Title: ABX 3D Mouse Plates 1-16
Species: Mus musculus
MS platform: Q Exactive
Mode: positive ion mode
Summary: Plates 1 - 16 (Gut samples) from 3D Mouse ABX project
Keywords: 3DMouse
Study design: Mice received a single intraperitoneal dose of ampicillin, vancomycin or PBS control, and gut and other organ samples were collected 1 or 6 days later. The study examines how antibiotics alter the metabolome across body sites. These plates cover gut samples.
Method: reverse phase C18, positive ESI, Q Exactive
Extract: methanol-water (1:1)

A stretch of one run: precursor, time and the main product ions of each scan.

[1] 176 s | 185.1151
84.9599 -> 77.2; 85.9995 -> 4.8; 86.0967 -> 8.7; 102.9702 -> 23.5; 116.0013 -> 5.9; 117.9794 -> 4.1
120.9815 -> 6.0; 143.9968 -> 6.5; 162.0075 -> 9.3; 163.0036 -> 7.6; 180.2333 -> 4.5; 185.1151 -> 100.0

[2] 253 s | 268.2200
67.0546 -> 100.0; 81.0702 -> 96.3; 93.0699 -> 96.6; 107.0855 -> 87.2; 117.0700 -> 62.9; 134.0315 -> 40.4
149.1324 -> 73.3; 178.1069 -> 40.0

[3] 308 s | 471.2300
57.0700 -> 4.6; 132.8958 -> 5.7; 215.9514 -> 5.0; 229.0744 -> 36.9; 243.0917 -> 6.1; 269.1049 -> 7.7
333.1741 -> 39.3; 351.1847 -> 100.0; 352.1881 -> 7.1; 353.8269 -> 6.8; 369.1961 -> 44.5

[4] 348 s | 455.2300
317.1782 -> 37.8; 335.1897 -> 100.0; 336.1947 -> 7.3; 353.2007 -> 20.6; 358.2043 -> 4.8; 409.2268 -> 6.0

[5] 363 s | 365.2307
138.0553 -> 19.1; 347.1292 -> 7.9; 365.2306 -> 100.0

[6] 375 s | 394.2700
253.8933 -> 3.3; 365.7541 -> 3.3; 394.2649 -> 100.0

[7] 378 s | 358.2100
56.9653 -> 4.1; 317.1788 -> 40.4; 335.1898 -> 100.0; 336.1942 -> 10.5; 353.2004 -> 11.5

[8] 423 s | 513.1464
89.0599 -> 73.5; 112.0281 -> 100.0; 133.0858 -> 32.4; 149.0126 -> 11.4; 176.9167 -> 9.8; 218.9267 -> 13.2
220.9062 -> 12.3; 230.1364 -> 41.7; 276.9315 -> 9.7; 311.1900 -> 31.0; 327.2002 -> 13.3; 348.2422 -> 52.5
348.7440 -> 10.5; 393.1045 -> 32.9

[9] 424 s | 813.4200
69.0293 -> 6.4; 86.0966 -> 13.8; 184.0732 -> 100.0; 393.1041 -> 8.2; 467.1411 -> 16.5; 629.2026 -> 8.0
676.6909 -> 7.6; 731.6305 -> 7.7

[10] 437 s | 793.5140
184.0737 -> 14.9; 319.1946 -> 94.2; 337.2052 -> 100.0; 360.2215 -> 7.7; 393.2319 -> 33.2; 439.2390 -> 6.8

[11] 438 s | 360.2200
67.0546 -> 4.5; 319.1944 -> 96.0; 337.2055 -> 100.0; 338.2083 -> 5.0; 360.2213 -> 5.6

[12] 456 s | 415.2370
295.1948 -> 12.5; 313.2051 -> 100.0; 331.2162 -> 45.5

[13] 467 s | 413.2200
131.0004 -> 41.7; 143.0000 -> 28.3; 157.0162 -> 45.3; 166.9853 -> 45.9; 181.0526 -> 29.4; 189.0061 -> 42.9
195.0682 -> 31.4; 205.0015 -> 29.6; 231.0166 -> 57.6; 245.0321 -> 100.0; 259.0478 -> 82.2; 273.0634 -> 37.8
338.1848 -> 35.0; 356.1949 -> 41.5

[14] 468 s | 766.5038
55.9349 -> 10.0; 151.9769 -> 9.6; 184.0739 -> 22.1; 238.0661 -> 12.6; 252.0811 -> 12.6; 256.0764 -> 13.6
334.1588 -> 9.0; 335.1646 -> 13.5; 336.1749 -> 100.0; 337.1826 -> 36.1; 339.2901 -> 46.3; 354.1842 -> 13.6
355.1936 -> 30.3; 410.2131 -> 25.2

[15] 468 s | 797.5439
184.0737 -> 36.2; 321.2107 -> 44.4; 339.2215 -> 100.0; 340.2254 -> 4.8; 357.2325 -> 5.7; 362.2381 -> 4.5
395.2478 -> 37.1; 441.2517 -> 13.4

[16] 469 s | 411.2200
55.9349 -> 12.2; 90.9478 -> 6.3; 146.9742 -> 11.6; 333.1512 -> 10.9; 334.1589 -> 6.6; 335.1674 -> 58.8
336.1728 -> 33.5; 337.1820 -> 100.0; 338.1843 -> 9.7; 353.1784 -> 6.2; 355.1934 -> 96.1; 356.1967 -> 12.3
378.2124 -> 5.8; 411.2177 -> 6.6

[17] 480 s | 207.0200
115.9642 -> 100.0; 116.9724 -> 5.4; 133.9748 -> 37.5; 156.9909 -> 5.5; 165.9911 -> 6.4; 184.0018 -> 11.4

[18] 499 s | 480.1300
57.9353 -> 39.9; 70.0091 -> 20.5; 70.0133 -> 24.0; 86.0967 -> 28.0; 90.0699 -> 22.4; 153.9930 -> 53.4
195.1000 -> 44.1; 306.9577 -> 33.9; 330.9785 -> 31.6; 361.0042 -> 31.6; 413.0276 -> 39.6; 417.0708 -> 34.2
438.1092 -> 100.0; 449.0583 -> 33.7

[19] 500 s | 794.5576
86.0966 -> 20.7; 146.9825 -> 21.0; 184.0736 -> 100.0

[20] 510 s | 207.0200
115.9642 -> 100.0; 116.9723 -> 6.6; 133.9748 -> 38.3; 156.9908 -> 6.1; 165.9911 -> 6.2; 184.0017 -> 11.5

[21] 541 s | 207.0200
115.9642 -> 100.0; 116.9723 -> 5.4; 133.9748 -> 36.3; 156.9908 -> 6.3; 165.9911 -> 5.9; 184.0017 -> 10.8

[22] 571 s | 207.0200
115.9642 -> 100.0; 116.9724 -> 5.7; 133.9748 -> 39.2; 156.9909 -> 7.1; 165.9911 -> 6.9; 184.0017 -> 11.8

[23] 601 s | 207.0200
115.9642 -> 100.0; 116.9725 -> 5.2; 133.9747 -> 36.2; 156.9906 -> 5.6; 165.1138 -> 4.1; 165.9907 -> 5.2
184.0017 -> 11.3

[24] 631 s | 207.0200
115.9641 -> 100.0; 133.9747 -> 33.2; 156.9911 -> 5.4; 165.9910 -> 4.9; 184.0014 -> 13.4

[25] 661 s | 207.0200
115.9642 -> 100.0; 133.9747 -> 40.6; 156.9908 -> 6.7; 165.1138 -> 4.8; 165.9913 -> 7.6; 184.0013 -> 12.0

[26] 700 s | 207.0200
115.9642 -> 100.0; 116.9720 -> 7.3; 133.9748 -> 40.0; 165.1135 -> 7.3; 184.0019 -> 11.8

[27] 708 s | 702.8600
90.9767 -> 49.5; 158.9642 -> 58.3; 184.0734 -> 31.8; 226.9517 -> 100.0; 294.9387 -> 4.6; 362.9264 -> 12.0
